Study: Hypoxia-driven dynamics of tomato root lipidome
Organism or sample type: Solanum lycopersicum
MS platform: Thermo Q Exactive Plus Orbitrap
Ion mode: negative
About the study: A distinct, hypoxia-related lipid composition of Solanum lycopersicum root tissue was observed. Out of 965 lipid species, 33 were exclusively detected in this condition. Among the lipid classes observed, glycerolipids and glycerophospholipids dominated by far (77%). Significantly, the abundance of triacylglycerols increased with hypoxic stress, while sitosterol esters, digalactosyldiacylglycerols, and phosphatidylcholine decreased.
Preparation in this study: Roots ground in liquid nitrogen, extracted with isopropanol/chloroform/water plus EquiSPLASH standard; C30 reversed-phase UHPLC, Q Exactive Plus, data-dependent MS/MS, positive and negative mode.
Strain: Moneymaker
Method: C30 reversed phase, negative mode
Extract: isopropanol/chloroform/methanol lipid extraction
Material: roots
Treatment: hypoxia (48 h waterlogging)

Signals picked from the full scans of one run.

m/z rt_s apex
138.018 2092 4.1e5
484.215 2094 5.5e4
113.023 2095 3.5e5
173.045 2095 5.1e4
112.981 2097 2.7e5
158.892 2098 1.1e5
112.946 2100 2.8e5
112.998 2102 8.8e4
112.945 2107 2.4e5
113.023 2110 3.5e5
211.846 2110 7.3e4
145.050 2118 4.4e5
112.946 2118 2.8e5
112.981 2120 2.9e5
354.216 2121 8.1e4
473.183 2124 1.6e5
158.892 2126 1.0e5
138.018 2129 4.1e5
113.023 2131 3.6e5
112.003 2131 7.8e4
112.998 2134 8.7e4
215.009 2134 7.2e4
103.039 2137 2.5e5
158.990 2137 5.6e4
139.006 2139 8.3e4
233.166 2139 4.9e4
158.892 2147 1.3e5
112.946 2149 2.6e5
165.055 2149 5.1e4
152.995 2152 9.0e4
112.945 2154 2.6e5
113.024 2158 2.7e5
112.980 2163 2.9e5
225.061 2163 1.5e5
174.084 2167 5.0e4
112.981 2171 3.2e5
112.998 2171 1.1e5
158.892 2173 1.0e5
675.144 2173 5.0e4
128.958 2178 2.2e5
